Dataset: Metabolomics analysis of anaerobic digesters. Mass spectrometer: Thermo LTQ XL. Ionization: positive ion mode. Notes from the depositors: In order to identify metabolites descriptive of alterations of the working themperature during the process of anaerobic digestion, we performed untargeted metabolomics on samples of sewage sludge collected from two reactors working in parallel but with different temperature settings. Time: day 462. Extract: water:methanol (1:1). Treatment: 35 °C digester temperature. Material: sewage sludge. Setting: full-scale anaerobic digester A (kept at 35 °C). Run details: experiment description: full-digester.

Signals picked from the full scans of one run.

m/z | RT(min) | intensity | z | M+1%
127.086 | 5.82 | 7.8e3 | - | -
523.302 | 5.82 | 7.1e3 | - | -
88.075 | 5.84 | 2.6e5 | - | -
145.097 | 5.84 | 9.3e3 | - | -
364.091 | 5.84 | 7.9e3 | - | -
331.046 | 5.84 | 7.2e3 | - | -
318.300 | 5.86 | 1.2e5 | 1 | 18
111.066 | 5.86 | 4.2e4 | - | -
140.001 | 5.86 | 2.3e4 | - | -
113.071 | 5.86 | 1.9e4 | - | -
286.122 | 5.87 | 1.4e4 | - | -
328.321 | 5.87 | 1.3e4 | - | -
513.203 | 5.89 | 4.0e4 | - | -
105.042 | 5.89 | 2.7e4 | - | -
59.061 | 5.89 | 8.9e3 | - | -
181.028 | 5.90 | 2.1e4 | - | -
206.024 | 5.90 | 7.0e3 | - | -
168.933 | 5.92 | 1.7e4 | - | -
430.264 | 5.92 | 1.0e4 | - | -
432.280 | 5.93 | 2.4e4 | 1 | 28
553.209 | 5.93 | 1.7e4 | - | -
503.376 | 5.93 | 8.6e3 | - | -
228.093 | 5.93 | 8.4e3 | - | -
104.992 | 5.95 | 6.0e4 | - | -
165.109 | 5.95 | 2.6e4 | - | -
372.347 | 5.95 | 2.3e4 | - | -
166.974 | 5.95 | 1.8e4 | - | -
198.923 | 5.95 | 1.4e4 | - | -
113.047 | 5.95 | 8.0e3 | - | -
324.069 | 5.96 | 2.0e5 | 1 | 8
266.053 | 5.96 | 8.9e4 | 1 | 11
339.141 | 5.96 | 4.2e4 | 1 | 18
288.118 | 5.96 | 1.2e4 | - | -
391.224 | 5.96 | 8.6e3 | - | -
457.194 | 5.96 | 7.9e3 | - | -
141.065 | 5.98 | 8.7e3 | - | -
302.269 | 5.98 | 8.6e3 | - | -
390.036 | 5.98 | 7.5e3 | - | -
455.188 | 5.99 | 3.3e5 | - | -
229.101 | 5.99 | 4.1e4 | - | -
112.895 | 5.99 | 2.8e4 | - | -
250.079 | 5.99 | 1.9e4 | - | -
139.914 | 5.99 | 7.1e3 | - | -
59.059 | 6.01 | 1.2e4 | - | -
379.147 | 6.01 | 1.1e4 | - | -
411.321 | 6.01 | 7.4e3 | - | -
268.104 | 6.02 | 2.1e5 | 1 | 9
246.242 | 6.02 | 1.6e4 | - | -
495.193 | 6.02 | 1.5e4 | - | -
326.068 | 6.02 | 1.3e4 | - | -
114.091 | 6.04 | 1.2e4 | - | -
225.134 | 6.04 | 8.2e3 | - | -
286.150 | 6.05 | 6.0e4 | - | -
456.191 | 6.05 | 5.0e4 | - | -
286.107 | 6.05 | 9.7e3 | - | -
60.044 | 6.07 | 2.5e5 | - | -
325.073 | 6.07 | 1.5e4 | - | -
184.928 | 6.07 | 9.0e3 | - | -
96.921 | 6.11 | 2.3e4 | - | -
290.085 | 6.13 | 2.4e4 | - | -
64.016 | 6.13 | 1.0e4 | - | -
164.106 | 6.13 | 1.0e4 | - | -
522.595 | 6.13 | 7.2e3 | - | -
398.002 | 6.14 | 1.1e4 | - | -
287.154 | 6.14 | 8.2e3 | - | -
80.947 | 6.14 | 7.1e3 | - | -
74.096 | 6.16 | 6.3e4 | - | -
114.892 | 6.16 | 1.1e4 | - | -
448.275 | 6.16 | 1.0e4 | - | -
471.182 | 6.17 | 1.0e4 | - | -
382.027 | 6.19 | 9.9e3 | - | -
146.094 | 6.19 | 7.0e3 | - | -
60.044 | 6.20 | 2.7e5 | - | -
475.313 | 6.20 | 2.2e4 | - | -
287.116 | 6.22 | 5.2e4 | - | -
254.175 | 6.22 | 4.0e4 | 1 | 13
286.120 | 6.22 | 1.2e4 | - | -
493.305 | 6.22 | 1.1e4 | - | -
81.044 | 6.22 | 1.0e4 | - | -
306.059 | 6.23 | 8.5e4 | 1 | 12
326.157 | 6.23 | 1.1e4 | - | -
512.414 | 6.23 | 7.4e3 | - | -
64.015 | 6.25 | 3.1e5 | - | -
190.012 | 6.25 | 2.0e4 | - | -
114.893 | 6.25 | 7.6e3 | - | -
498.400 | 6.26 | 1.2e4 | - | -
268.097 | 6.26 | 1.0e4 | - | -
468.389 | 6.26 | 7.8e3 | - | -
120.966 | 6.28 | 2.9e4 | - | -
453.333 | 6.28 | 1.6e4 | - | -
459.350 | 6.28 | 1.4e4 | - | -
83.060 | 6.28 | 1.1e4 | - | -
497.234 | 6.28 | 9.8e3 | - | -
453.328 | 6.29 | 1.0e4 | - | -
463.302 | 6.29 | 9.4e3 | - | -
344.228 | 6.29 | 7.9e3 | - | -
308.058 | 6.29 | 7.1e3 | - | -
64.015 | 6.31 | 2.7e5 | - | -
511.395 | 6.31 | 1.2e5 | 1 | 24
124.086 | 6.31 | 2.2e4 | - | -
475.290 | 6.31 | 1.3e4 | - | -
453.322 | 6.31 | 1.1e4 | - | -
381.152 | 6.31 | 1.0e4 | - | -
112.895 | 6.32 | 2.3e4 | - | -
507.328 | 6.32 | 7.8e3 | - | -
79.989 | 6.34 | 3.7e5 | - | -
326.378 | 6.34 | 1.1e5 | 1 | 22
475.315 | 6.34 | 3.5e4 | - | -
96.922 | 6.34 | 1.3e4 | - | -
475.309 | 6.35 | 2.7e4 | - | -
475.345 | 6.35 | 1.9e4 | - | -
475.353 | 6.35 | 1.1e4 | - | -
287.116 | 6.39 | 3.8e4 | - | -
476.305 | 6.39 | 2.9e4 | - | -
124.087 | 6.39 | 1.6e4 | - | -
286.310 | 6.39 | 1.1e4 | - | -
269.107 | 6.39 | 7.8e3 | - | -
60.044 | 6.40 | 2.6e5 | - | -
101.071 | 6.40 | 2.3e5 | - | -
165.109 | 6.40 | 3.0e4 | - | -
113.071 | 6.40 | 1.2e4 | - | -
523.302 | 6.42 | 8.7e3 | - | -
64.015 | 6.43 | 2.4e5 | - | -
455.350 | 6.43 | 1.2e4 | - | -
365.177 | 6.43 | 7.9e3 | - | -
244.092 | 6.45 | 4.5e4 | - | -
356.388 | 6.45 | 2.9e4 | 1 | 23
342.212 | 6.45 | 2.2e4 | - | -
363.141 | 6.45 | 1.1e4 | - | -
282.048 | 6.45 | 1.1e4 | - | -
407.205 | 6.46 | 3.4e4 | - | -
230.247 | 6.46 | 3.3e4 | 1 | 18
332.331 | 6.46 | 3.3e4 | 1 | 20
111.066 | 6.46 | 2.0e4 | - | -
459.353 | 6.46 | 1.1e4 | - | -
177.032 | 6.46 | 1.1e4 | - | -
270.315 | 6.46 | 7.1e3 | - | -
118.086 | 6.48 | 4.9e4 | - | -
360.222 | 6.48 | 1.6e4 | - | -
496.420 | 6.48 | 1.0e4 | - | -
251.069 | 6.48 | 7.8e3 | - | -
60.044 | 6.49 | 3.2e5 | - | -
304.299 | 6.51 | 1.3e5 | 1 | 17
83.060 | 6.51 | 1.4e4 | - | -
274.236 | 6.51 | 1.2e4 | - | -
117.113 | 6.51 | 8.4e3 | - | -
81.987 | 6.52 | 1.3e4 | - | -
325.072 | 6.52 | 1.0e4 | - | -
541.261 | 6.52 | 7.7e3 | - | -
406.202 | 6.54 | 1.2e5 | - | -
164.106 | 6.54 | 1.2e4 | - | -
391.284 | 6.54 | 7.9e3 | - | -
408.209 | 6.54 | 7.6e3 | - | -
274.256 | 6.55 | 2.4e4 | - | -
274.250 | 6.57 | 1.9e4 | - | -
274.279 | 6.58 | 1.4e5 | 1 | 19
274.266 | 6.58 | 1.3e5 | - | -
274.285 | 6.58 | 6.0e4 | - | -
274.142 | 6.58 | 2.6e4 | - | -
274.281 | 6.60 | 1.2e5 | 1 | 8
275.271 | 6.60 | 4.9e4 | - | -
60.044 | 6.61 | 2.9e5 | - | -
274.283 | 6.61 | 6.9e4 | 1 | 14
274.252 | 6.61 | 3.4e4 | - | -
274.293 | 6.61 | 3.2e4 | - | -
165.109 | 6.61 | 3.0e4 | - | -
358.343 | 6.61 | 2.2e4 | - | -
274.238 | 6.61 | 1.8e4 | - | -
112.888 | 6.61 | 1.4e4 | - | -
474.290 | 6.61 | 9.5e3 | - | -
112.624 | 6.61 | 8.1e3 | - | -
378.321 | 6.61 | 8.0e3 | - | -
300.289 | 6.63 | 5.1e4 | 1 | 21
286.273 | 6.63 | 2.6e4 | - | -
268.096 | 6.63 | 2.1e4 | - | -
274.300 | 6.63 | 2.1e4 | 2 | 31
104.992 | 6.63 | 1.5e4 | - | -
274.309 | 6.63 | 1.3e4 | - | -
523.302 | 6.63 | 1.2e4 | - | -
274.315 | 6.63 | 1.1e4 | - | -
212.118 | 6.63 | 8.3e3 | - | -
172.152 | 6.63 | 7.6e3 | - | -
101.071 | 6.64 | 2.9e5 | - | -
274.287 | 6.64 | 7.4e4 | 1 | 16
274.262 | 6.64 | 7.0e4 | - | -
274.405 | 6.64 | 2.7e4 | 1 | 17
274.243 | 6.64 | 1.7e4 | - | -
274.208 | 6.64 | 1.7e4 | - | -
60.044 | 6.67 | 3.0e5 | - | -
272.258 | 6.67 | 3.1e4 | - | -
112.050 | 6.67 | 1.0e4 | - | -
368.425 | 6.69 | 6.5e4 | 1 | 29
275.272 | 6.69 | 3.8e4 | - | -
330.311 | 6.69 | 1.3e4 | - | -
318.279 | 6.69 | 1.3e4 | - | -
303.308 | 6.69 | 1.2e4 | - | -
256.256 | 6.69 | 9.3e3 | - | -
503.376 | 6.69 | 7.3e3 | - | -
274.268 | 6.70 | 1.1e5 | - | -
274.298 | 6.70 | 2.3e4 | - | -
274.209 | 6.70 | 2.0e4 | - | -
275.283 | 6.72 | 2.2e4 | - | -
322.054 | 6.72 | 1.3e4 | - | -
340.393 | 6.72 | 9.1e3 | - | -
284.098 | 6.73 | 4.4e4 | - | -
520.331 | 6.73 | 2.7e4 | 1 | 31
541.261 | 6.73 | 1.4e4 | - | -
105.042 | 6.73 | 1.1e4 | - | -
316.296 | 6.73 | 1.0e4 | - | -
455.347 | 6.73 | 8.8e3 | - | -
274.222 | 6.73 | 7.6e3 | - | -
258.242 | 6.75 | 5.4e4 | 1 | 19
298.346 | 6.75 | 7.2e3 | - | -
60.044 | 6.76 | 2.8e5 | - | -
312.362 | 6.76 | 1.6e4 | - | -
564.357 | 6.76 | 1.3e4 | - | -
66.149 | 6.76 | 9.5e3 | - | -
527.383 | 6.76 | 7.4e3 | - | -
287.116 | 6.78 | 5.4e4 | - | -
274.240 | 6.78 | 1.7e4 | - | -
260.258 | 6.78 | 1.1e4 | - | -
195.122 | 6.78 | 7.1e3 | - | -
242.284 | 6.79 | 1.6e5 | 1 | 14
123.091 | 6.79 | 1.5e5 | - | -
476.330 | 6.79 | 1.9e4 | - | -
246.242 | 6.81 | 7.6e4 | 1 | 17
284.331 | 6.81 | 3.4e4 | 1 | 24
358.368 | 6.81 | 2.4e4 | - | -
286.120 | 6.81 | 1.3e4 | - | -
83.060 | 6.81 | 1.3e4 | - | -
114.892 | 6.81 | 8.6e3 | - | -
302.305 | 6.82 | 5.6e4 | - | -
146.980 | 6.82 | 1.3e4 | - | -
331.340 | 6.82 | 8.7e3 | - | -
83.060 | 6.84 | 1.0e4 | - | -
104.992 | 6.85 | 1.4e4 | - | -
96.922 | 6.85 | 1.0e4 | - | -
274.252 | 6.85 | 8.6e3 | - | -
411.321 | 6.85 | 7.9e3 | - | -
165.109 | 6.87 | 3.7e4 | - | -
316.321 | 6.87 | 8.9e3 | - | -
287.116 | 6.88 | 4.6e4 | - | -
362.326 | 6.88 | 3.0e4 | - | -
328.321 | 6.88 | 2.5e4 | - | -
112.895 | 6.88 | 1.6e4 | - | -
111.066 | 6.88 | 1.3e4 | - | -
320.295 | 6.88 | 1.0e4 | - | -
276.277 | 6.88 | 7.7e3 | - | -
207.159 | 6.88 | 7.0e3 | - | -
164.106 | 6.90 | 1.9e4 | - | -
114.091 | 6.90 | 1.3e4 | - | -
325.227 | 6.91 | 1.4e4 | - | -
371.335 | 6.91 | 8.3e3 | - | -
113.071 | 6.91 | 7.5e3 | - | -
244.263 | 6.93 | 1.8e5 | 1 | 10
356.352 | 6.93 | 2.2e4 | - | -
228.268 | 6.94 | 2.7e4 | - | -
371.265 | 6.94 | 2.2e4 | - | -
214.253 | 6.94 | 2.0e4 | - | -
112.050 | 6.94 | 9.4e3 | - | -
344.166 | 6.94 | 9.0e3 | - | -
286.106 | 6.94 | 8.3e3 | - | -
79.029 | 6.94 | 8.1e3 | - | -
123.091 | 6.96 | 2.0e5 | - | -
372.347 | 6.96 | 4.7e4 | 1 | 26
330.336 | 6.96 | 4.2e4 | - | -
272.258 | 6.96 | 1.0e4 | - | -
170.128 | 6.96 | 1.0e4 | - | -
260.222 | 6.96 | 9.5e3 | - | -
287.116 | 6.97 | 5.2e4 | - | -
429.319 | 6.97 | 2.2e4 | 1 | 41
393.247 | 6.97 | 1.8e4 | - | -
117.113 | 6.97 | 1.1e4 | - | -
81.044 | 6.97 | 8.2e3 | - | -
344.315 | 6.97 | 7.3e3 | - | -
329.324 | 6.99 | 9.1e3 | - | -
409.221 | 6.99 | 8.5e3 | - | -
218.211 | 7.00 | 5.0e4 | - | -
118.086 | 7.00 | 4.3e4 | - | -
176.139 | 7.00 | 2.4e4 | - | -
536.327 | 7.00 | 1.1e4 | - | -
411.322 | 7.00 | 7.6e3 | - | -
398.002 | 7.00 | 7.5e3 | - | -
98.918 | 7.02 | 7.0e3 | - | -
79.989 | 7.03 | 3.2e5 | - | -
64.015 | 7.03 | 2.1e5 | - | -
165.109 | 7.03 | 7.1e4 | - | -
200.237 | 7.03 | 6.5e4 | 1 | 13
564.358 | 7.03 | 3.2e4 | - | -
370.331 | 7.03 | 2.9e4 | - | -
69.044 | 7.03 | 2.0e4 | - | -
585.286 | 7.03 | 1.4e4 | - | -
314.268 | 7.03 | 1.0e4 | - | -
397.294 | 7.03 | 8.1e3 | - | -
321.152 | 7.05 | 1.3e4 | - | -
81.987 | 7.05 | 1.3e4 | - | -
104.992 | 7.05 | 1.0e4 | - | -
59.062 | 7.05 | 8.5e3 | - | -
246.206 | 7.06 | 1.7e5 | 1 | 11
186.221 | 7.06 | 8.1e4 | 1 | 13
287.116 | 7.06 | 6.9e4 | - | -
258.279 | 7.06 | 3.1e4 | - | -
286.119 | 7.06 | 1.5e4 | - | -
289.256 | 7.06 | 1.5e4 | - | -
225.134 | 7.06 | 9.7e3 | - | -
562.342 | 7.06 | 9.0e3 | - | -
231.245 | 7.08 | 1.1e4 | - | -
326.066 | 7.08 | 1.1e4 | - | -
81.044 | 7.08 | 9.8e3 | - | -
114.091 | 7.09 | 1.8e4 | - | -
111.066 | 7.09 | 8.4e3 | - | -
197.164 | 7.09 | 7.7e3 | - | -
580.353 | 7.11 | 1.1e4 | - | -
507.328 | 7.11 | 9.1e3 | - | -
60.044 | 7.12 | 3.7e5 | - | -
64.015 | 7.12 | 2.2e5 | - | -
334.295 | 7.12 | 3.4e4 | 1 | 27
302.268 | 7.12 | 2.9e4 | - | -
415.324 | 7.14 | 8.5e3 | - | -
158.012 | 7.14 | 8.0e3 | - | -
378.321 | 7.15 | 8.1e3 | - | -
81.987 | 7.17 | 1.7e4 | - | -
194.597 | 7.17 | 7.1e3 | - | -
288.253 | 7.18 | 8.6e4 | - | -
74.096 | 7.20 | 6.0e4 | - | -
164.106 | 7.20 | 3.1e4 | - | -
286.120 | 7.20 | 1.2e4 | - | -
202.216 | 7.20 | 1.1e4 | - | -
105.042 | 7.20 | 7.1e3 | - | -
289.284 | 7.21 | 1.5e4 | - | -
546.399 | 7.21 | 1.4e4 | - | -
102.074 | 7.21 | 1.2e4 | - | -
130.158 | 7.23 | 2.4e5 | 1 | 5
165.109 | 7.23 | 7.3e4 | - | -
286.273 | 7.23 | 3.4e4 | - | -
608.384 | 7.23 | 2.9e4 | 1 | 42
268.097 | 7.23 | 2.2e4 | - | -
629.313 | 7.23 | 1.3e4 | - | -
701.516 | 7.23 | 9.2e3 | - | -
74.096 | 7.24 | 5.3e4 | - | -
69.044 | 7.24 | 9.4e3 | - | -
287.116 | 7.26 | 8.5e4 | 1 | 13
124.086 | 7.26 | 1.2e4 | - | -
337.125 | 7.26 | 8.5e3 | - | -
260.222 | 7.26 | 8.3e3 | - | -
112.895 | 7.27 | 2.2e4 | - | -
274.237 | 7.27 | 1.6e4 | - | -
319.115 | 7.29 | 4.2e4 | - | -
112.896 | 7.29 | 2.0e4 | - | -
146.093 | 7.29 | 1.4e4 | - | -
83.060 | 7.29 | 1.1e4 | - | -
279.159 | 7.29 | 1.1e4 | - | -
346.331 | 7.29 | 8.1e3 | - | -
303.141 | 7.29 | 7.7e3 | - | -
232.190 | 7.30 | 9.3e3 | - | -
195.122 | 7.30 | 7.3e3 | - | -
290.268 | 7.32 | 2.0e4 | - | -
114.091 | 7.32 | 1.2e4 | - | -
69.044 | 7.33 | 1.0e4 | - | -
345.188 | 7.33 | 9.5e3 | - | -
382.028 | 7.35 | 1.1e4 | - | -
60.044 | 7.36 | 3.9e5 | - | -
298.185 | 7.36 | 3.5e4 | - | -
399.357 | 7.36 | 2.0e4 | - | -
178.125 | 7.36 | 9.6e3 | - | -
361.229 | 7.39 | 6.3e4 | 2 | 26
738.568 | 7.39 | 5.2e4 | - | -
719.462 | 7.39 | 2.2e4 | 1 | 37
81.987 | 7.39 | 2.2e4 | - | -
698.986 | 7.39 | 1.9e4 | - | -
754.439 | 7.39 | 1.8e4 | - | -
679.487 | 7.39 | 1.5e4 | - | -
523.301 | 7.39 | 1.0e4 | - | -
166.113 | 7.39 | 7.5e3 | - | -
325.072 | 7.41 | 1.2e4 | - | -
260.221 | 7.41 | 1.2e4 | - | -
340.259 | 7.42 | 1.0e5 | 2 | 33
265.154 | 7.42 | 1.0e4 | - | -
326.067 | 7.42 | 8.2e3 | - | -
717.466 | 7.43 | 2.8e5 | 1 | 40
698.485 | 7.43 | 2.6e4 | - | -
279.158 | 7.43 | 2.0e4 | - | -
66.149 | 7.43 | 1.2e4 | - | -
60.044 | 7.45 | 4.0e5 | - | -
652.410 | 7.45 | 1.7e4 | - | -
262.201 | 7.45 | 1.5e4 | - | -
739.570 | 7.45 | 1.2e4 | - | -
673.341 | 7.45 | 9.8e3 | - | -
359.222 | 7.46 | 2.5e4 | - | -
360.736 | 7.46 | 2.2e4 | - | -
120.966 | 7.46 | 2.0e4 | - | -
780.453 | 7.46 | 1.4e4 | - | -
360.236 | 7.48 | 1.7e5 | - | -
753.435 | 7.48 | 4.4e4 | - | -
268.098 | 7.48 | 3.1e4 | - | -
737.564 | 7.49 | 1.2e5 | - | -
755.431 | 7.49 | 1.8e4 | - | -
279.170 | 7.54 | 2.5e4 | - | -
378.321 | 7.54 | 1.7e4 | - | -
507.327 | 7.55 | 9.8e3 | - | -
